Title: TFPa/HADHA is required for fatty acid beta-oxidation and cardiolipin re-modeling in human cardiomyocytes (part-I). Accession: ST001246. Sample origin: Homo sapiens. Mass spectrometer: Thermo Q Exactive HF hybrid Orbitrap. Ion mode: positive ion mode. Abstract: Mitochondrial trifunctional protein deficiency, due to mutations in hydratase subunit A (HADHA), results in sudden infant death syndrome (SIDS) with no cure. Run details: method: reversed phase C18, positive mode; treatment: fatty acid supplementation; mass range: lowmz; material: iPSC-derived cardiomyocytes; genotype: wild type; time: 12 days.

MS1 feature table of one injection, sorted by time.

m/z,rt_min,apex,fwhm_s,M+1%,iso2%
571.429,3.45,3.1e5,2,77,-
416.373,3.45,2.4e5,2,-,-
214.070,3.45,1.9e5,1,-,-
156.113,3.45,9.9e5,9,-,-
236.073,3.45,7.2e5,88,-,-
217.088,3.45,7.1e5,94,-,-
636.460,3.46,1.7e6,2,44,11
368.425,3.46,9.4e5,2,-,-
568.192,3.46,5.1e5,2,49,-
317.115,3.46,3.5e5,11,24,-
549.416,3.46,3.0e5,2,-,-
425.446,3.46,2.9e5,2,-,-
360.324,3.46,2.5e5,3,-,-
350.342,3.46,1.9e5,5,-,-
214.070,3.46,1.8e5,2,-,-
658.442,3.46,1.8e5,2,-,-
484.436,3.47,2.2e5,2,-,-
527.403,3.48,3.3e5,3,-,-
395.313,3.48,3.7e5,2,25,-
510.451,3.49,3.0e5,3,34,-
505.389,3.49,1.9e5,3,53,-
531.488,3.50,3.8e5,4,52,-
758.533,3.50,3.2e5,2,-,-
388.394,3.50,2.9e5,2,33,-
483.376,3.51,2.0e5,2,-,-
216.923,3.52,4.4e5,28,-,-
409.378,3.52,3.3e5,2,-,-
496.484,3.52,1.9e5,2,-,-
303.147,3.53,1.8e5,11,-,-
461.362,3.54,3.6e5,2,-,-
214.099,3.55,6.4e5,5,-,-
164.921,3.55,2.4e5,24,-,-
517.473,3.55,2.1e6,3,32,-
364.357,3.55,1.2e6,2,26,-
214.074,3.55,3.7e5,9,-,-
367.318,3.56,1.2e6,3,26,-
505.472,3.56,2.2e5,2,-,-
571.396,3.58,2.4e5,2,16,-
211.193,3.59,3.0e5,10,-,-
810.527,3.59,1.9e5,2,40,-
684.497,3.60,1.9e6,3,45,10
130.161,3.61,3.1e5,6,-,-
334.308,3.61,2.6e5,3,-,-
706.478,3.62,3.2e5,2,58,-
455.409,3.62,2.0e5,4,-,-
156.113,3.63,1.3e6,34,9,-
236.168,3.63,1.2e6,4,-,-
519.489,3.63,7.6e5,6,35,-
381.298,3.63,4.1e5,13,22,-
371.240,3.63,3.6e5,6,23,-
164.930,3.63,2.8e5,22,-,-
791.483,3.63,2.0e5,6,-,-
279.145,3.63,1.8e5,9,-,-
210.110,3.63,1.8e5,2,-,-
476.329,3.64,9.1e5,2,33,-
546.407,3.64,7.3e5,2,42,-
382.379,3.64,6.7e5,2,20,-
367.267,3.64,5.7e5,45,17,-
140.068,3.64,5.4e5,2,-,-
459.302,3.64,5.2e5,2,-,-
560.422,3.64,2.9e5,2,26,-
550.392,3.64,2.4e5,2,51,-
640.433,3.64,2.3e5,2,37,-
786.527,3.64,1.8e5,2,-,-
660.496,3.65,4.1e5,3,33,-
383.400,3.65,3.2e5,3,30,-
504.360,3.65,2.7e5,2,-,-
675.676,3.65,2.4e5,2,-,-
614.408,3.65,1.6e5,14,-,-
774.564,3.65,2.7e5,3,47,-
214.102,3.66,7.3e5,5,-,-
518.476,3.67,2.8e5,5,-,-
206.894,3.67,1.8e5,14,-,-
545.504,3.67,1.8e5,10,52,-
702.214,3.68,1.5e6,2,64,52
548.468,3.68,5.6e5,3,39,-
562.483,3.68,2.7e5,2,33,-
218.920,3.68,2.0e5,14,-,-
461.363,3.69,1.1e6,2,29,-
506.420,3.69,6.2e5,16,34,-
483.344,3.69,3.5e5,2,-,-
429.240,3.69,2.7e5,11,-,-
786.528,3.69,1.8e5,3,-,-
533.504,3.69,9.7e5,3,36,-
198.177,3.69,2.4e5,20,-,-
579.293,3.69,1.8e5,11,-,-
196.159,3.69,1.7e5,22,-,-
211.193,3.70,3.6e5,13,-,-
225.209,3.70,3.3e5,7,-,-
471.105,3.70,2.2e5,2,-,-
517.473,3.71,7.5e5,5,-,-
226.951,3.71,3.2e5,28,-,-
472.113,3.71,2.3e5,2,-,-
317.115,3.72,3.6e5,31,-,-
691.418,3.73,2.3e5,10,-,-
259.147,3.73,1.8e5,17,-,-
210.058,3.75,1.8e5,20,-,-
939.301,3.75,1.7e5,2,30,-
901.345,3.75,1.7e6,2,55,21
918.371,3.75,1.7e6,2,60,24
